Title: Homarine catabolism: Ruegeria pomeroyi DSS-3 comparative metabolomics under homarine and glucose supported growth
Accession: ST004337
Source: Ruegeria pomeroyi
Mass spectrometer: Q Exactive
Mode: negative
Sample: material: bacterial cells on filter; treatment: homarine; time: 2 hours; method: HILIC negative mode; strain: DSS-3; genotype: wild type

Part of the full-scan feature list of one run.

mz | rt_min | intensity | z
270.798 | 9.21 | 3.2e4 | -
128.998 | 9.23 | 2.5e5 | -
258.921 | 9.23 | 2.3e5 | -
130.995 | 9.23 | 1.9e5 | -
132.885 | 9.23 | 1.4e5 | -
313.909 | 9.23 | 1.2e5 | -
337.898 | 9.23 | 4.2e4 | -
131.889 | 9.23 | 4.0e4 | -
164.035 | 9.23 | 3.7e4 | -
268.801 | 9.23 | 3.3e4 | -
214.081 | 9.24 | 7.9e4 | -
335.902 | 9.24 | 3.9e4 | -
143.070 | 9.24 | 3.2e4 | -
108.901 | 9.26 | 7.4e4 | -
61.036 | 9.26 | 6.1e4 | -
334.913 | 9.26 | 3.9e4 | -
132.992 | 9.26 | 3.9e4 | -
392.883 | 9.26 | 3.4e4 | -
314.905 | 9.28 | 2.1e5 | -
329.923 | 9.29 | 1.9e5 | -
259.921 | 9.29 | 5.7e4 | -
89.013 | 9.29 | 5.6e4 | -
183.067 | 9.29 | 3.8e4 | -
119.024 | 9.29 | 3.3e4 | -
185.082 | 9.29 | 3.2e4 | -
131.035 | 9.31 | 1.8e5 | -
74.939 | 9.31 | 7.4e4 | -
160.051 | 9.31 | 5.4e4 | -
190.073 | 9.31 | 3.6e4 | -
128.891 | 9.38 | 2.8e5 | -
315.905 | 9.38 | 4.7e4 | -
228.056 | 9.38 | 3.4e4 | -
96.921 | 9.40 | 1.7e5 | -
192.079 | 9.40 | 9.5e4 | -
121.099 | 9.40 | 5.3e4 | -
61.017 | 9.40 | 4.6e4 | -
114.055 | 9.41 | 3.3e4 | -
125.945 | 9.41 | 3.1e4 | -
196.064 | 9.43 | 1.1e5 | -
173.957 | 9.44 | 3.5e4 | -
318.061 | 9.46 | 2.5e5 | -
320.058 | 9.46 | 8.3e4 | -
234.921 | 9.46 | 3.4e4 | -
366.886 | 9.47 | 4.2e4 | -
134.864 | 9.49 | 2.7e5 | -
282.084 | 9.49 | 2.3e5 | -
455.098 | 9.49 | 5.4e4 | -
247.082 | 9.49 | 3.9e4 | -
288.909 | 9.50 | 2.9e5 | -
268.902 | 9.50 | 6.4e4 | -
784.149 | 9.50 | 4.9e4 | -
311.912 | 9.52 | 1.2e5 | -
336.899 | 9.52 | 1.1e5 | -
276.932 | 9.52 | 8.1e4 | -
61.016 | 9.54 | 3.8e4 | -
248.054 | 9.55 | 1.8e5 | -
125.035 | 9.57 | 9.7e4 | -
254.997 | 9.57 | 7.2e4 | -
123.019 | 9.57 | 6.0e4 | -
138.030 | 9.57 | 5.1e4 | -
328.169 | 9.58 | 1.4e5 | -
107.024 | 9.58 | 1.4e5 | -
377.109 | 9.58 | 5.9e4 | -
303.980 | 9.58 | 3.8e4 | -
129.018 | 9.60 | 9.5e4 | -
150.886 | 9.60 | 5.7e4 | -
112.027 | 9.60 | 5.3e4 | -
274.995 | 9.61 | 1.0e5 | -
84.044 | 9.61 | 8.0e4 | -
203.103 | 9.61 | 6.8e4 | -
113.035 | 9.61 | 6.5e4 | -
276.992 | 9.61 | 5.7e4 | -
162.078 | 9.61 | 5.6e4 | -
108.056 | 9.61 | 5.4e4 | -
150.030 | 9.61 | 5.3e4 | -
226.848 | 9.61 | 4.8e4 | -
159.597 | 9.61 | 4.5e4 | -
76.987 | 9.61 | 4.1e4 | -
139.050 | 9.63 | 1.6e5 | -
112.998 | 9.63 | 1.4e5 | -
74.939 | 9.63 | 1.3e5 | -
147.067 | 9.63 | 1.3e5 | -
198.078 | 9.63 | 1.0e5 | -
197.973 | 9.63 | 8.3e4 | -
226.846 | 9.63 | 6.3e4 | -
225.089 | 9.63 | 5.4e4 | -
301.983 | 9.63 | 5.3e4 | -
158.558 | 9.63 | 5.2e4 | -
110.925 | 9.63 | 5.0e4 | -
277.086 | 9.63 | 4.4e4 | -
420.617 | 9.63 | 4.3e4 | -
100.003 | 9.63 | 4.1e4 | -
273.101 | 9.63 | 3.9e4 | -
172.829 | 9.63 | 3.5e4 | -
219.033 | 9.64 | 1.4e5 | -
84.989 | 9.64 | 6.5e4 | -
131.035 | 9.66 | 2.8e5 | -
121.051 | 9.66 | 2.8e5 | -
130.040 | 9.66 | 2.6e5 | -
65.013 | 9.66 | 2.6e5 | -
